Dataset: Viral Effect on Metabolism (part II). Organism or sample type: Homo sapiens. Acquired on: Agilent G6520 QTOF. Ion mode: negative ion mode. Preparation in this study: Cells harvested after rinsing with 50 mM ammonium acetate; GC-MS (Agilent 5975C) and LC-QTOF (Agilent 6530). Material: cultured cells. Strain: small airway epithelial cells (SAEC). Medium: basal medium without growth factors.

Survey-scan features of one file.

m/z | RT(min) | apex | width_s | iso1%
304.172 | 14.62 | 9.3e2 | 10 | -
271.080 | 14.62 | 8.9e2 | 29 | -
446.266 | 14.63 | 7.7e2 | 16 | -
404.232 | 14.65 | 9.4e2 | 145 | -
431.279 | 14.65 | 8.5e2 | 7 | -
318.147 | 14.67 | 8.6e2 | 91 | -
365.232 | 14.68 | 1.6e3 | 64 | -
180.992 | 14.68 | 1.2e3 | 52 | -
337.234 | 14.68 | 1.0e3 | 149 | -
194.937 | 14.70 | 1.2e3 | 40 | -
254.023 | 14.70 | 8.4e2 | 44 | -
271.022 | 14.70 | 7.5e2 | 13 | -
391.248 | 14.72 | 1.3e3 | 64 | -
112.985 | 14.72 | 9.7e2 | 16 | -
186.975 | 14.72 | 8.2e2 | 31 | -
276.050 | 14.72 | 7.7e2 | 55 | -
409.278 | 14.75 | 9.8e2 | 47 | -
130.996 | 14.75 | 8.0e2 | 14 | -
198.955 | 14.77 | 1.2e3 | 24 | -
460.307 | 14.77 | 9.8e2 | 9 | -
1034.987 | 14.78 | 1.2e3 | 20 | -
281.250 | 14.78 | 1.1e3 | 51 | -
199.171 | 14.78 | 9.2e2 | 11 | -
234.924 | 14.78 | 8.4e2 | 41 | -
227.201 | 14.80 | 1.6e3 | 42 | -
255.021 | 14.82 | 9.6e2 | 18 | -
366.051 | 14.82 | 8.4e2 | 25 | -
477.322 | 14.82 | 7.9e2 | 19 | -
487.276 | 14.83 | 1.7e3 | 8 | -
475.303 | 14.83 | 1.2e3 | 7 | -
488.961 | 14.83 | 1.0e3 | 22 | -
513.287 | 14.83 | 9.2e2 | 30 | -
430.975 | 14.83 | 8.5e2 | 38 | -
380.974 | 14.85 | 1.4e3 | 35 | -
474.287 | 14.85 | 8.7e2 | 9 | -
565.316 | 14.87 | 8.8e2 | 33 | -
210.920 | 14.87 | 8.8e2 | 25 | -
248.046 | 14.87 | 8.4e2 | 20 | -
230.989 | 14.88 | 1.4e3 | 50 | -
327.016 | 14.88 | 1.4e3 | 104 | -
420.248 | 14.88 | 8.9e2 | 25 | -
474.274 | 14.92 | 9.4e2 | 26 | -
515.300 | 14.92 | 8.9e2 | 7 | -
156.946 | 14.93 | 1.6e3 | 45 | -
445.281 | 14.93 | 9.6e2 | 18 | -
330.985 | 14.95 | 1.6e3 | 62 | -
307.011 | 14.95 | 8.6e2 | 21 | -
304.169 | 14.97 | 1.3e3 | 102 | -
609.361 | 14.98 | 1.4e3 | 12 | -
275.106 | 14.98 | 1.3e3 | 40 | -
490.307 | 14.98 | 8.4e2 | 7 | -
438.964 | 15.00 | 1.1e3 | 24 | -
423.274 | 15.00 | 9.1e2 | 28 | -
663.345 | 15.02 | 7.7e2 | 10 | -
461.289 | 15.03 | 1.6e3 | 31 | -
475.300 | 15.03 | 1.3e3 | 83 | -
205.053 | 15.03 | 1.1e3 | 25 | -
621.358 | 15.03 | 7.5e2 | 46 | -
624.405 | 15.05 | 1.1e3 | 119 | -
233.924 | 15.05 | 1.0e3 | 51 | -
457.286 | 15.05 | 8.1e2 | 45 | -
446.258 | 15.05 | 8.1e2 | 12 | -
418.251 | 15.07 | 1.1e3 | 8 | -
472.257 | 15.07 | 9.4e2 | 19 | -
278.154 | 15.08 | 7.8e2 | 19 | -
540.315 | 15.10 | 8.6e2 | 41 | -
341.028 | 15.10 | 7.5e2 | 7 | -
196.995 | 15.12 | 1.6e3 | 121 | -
248.051 | 15.12 | 8.5e2 | 17 | -
533.257 | 15.13 | 7.6e2 | 29 | -
388.968 | 15.15 | 1.1e3 | 20 | -
180.993 | 15.17 | 1.1e3 | 16 | -
460.309 | 15.17 | 1.0e3 | 22 | -
262.073 | 15.17 | 9.0e2 | 14 | -
477.323 | 15.17 | 8.7e2 | 24 | -
186.976 | 15.17 | 7.6e2 | 9 | -
445.284 | 15.18 | 1.1e3 | 32 | -
280.982 | 15.20 | 1.6e3 | 43 | -
414.253 | 15.20 | 1.3e3 | 169 | -
448.267 | 15.20 | 1.0e3 | 7 | -
255.026 | 15.22 | 1.1e3 | 16 | -
409.281 | 15.22 | 8.1e2 | 10 | -
188.940 | 15.23 | 1.3e3 | 22 | -
292.891 | 15.23 | 1.3e3 | 50 | -
312.986 | 15.23 | 9.9e2 | 94 | -
497.275 | 15.23 | 9.8e2 | 33 | -
254.022 | 15.23 | 8.0e2 | 13 | -
334.144 | 15.23 | 7.9e2 | 44 | -
291.100 | 15.27 | 9.9e2 | 7 | -
210.973 | 15.27 | 7.8e2 | 14 | -
286.913 | 15.28 | 1.3e3 | 15 | -
271.082 | 15.28 | 8.7e2 | 23 | -
432.265 | 15.32 | 1.6e3 | 123 | -
174.060 | 15.32 | 1.5e3 | 14 | -
423.274 | 15.32 | 9.9e2 | 21 | -
388.132 | 15.32 | 8.1e2 | 16 | -
297.200 | 15.32 | 7.5e2 | 63 | -
291.094 | 15.33 | 1.3e3 | 10 | -
366.985 | 15.33 | 1.2e3 | 12 | -
288.974 | 15.33 | 1.0e3 | 15 | -
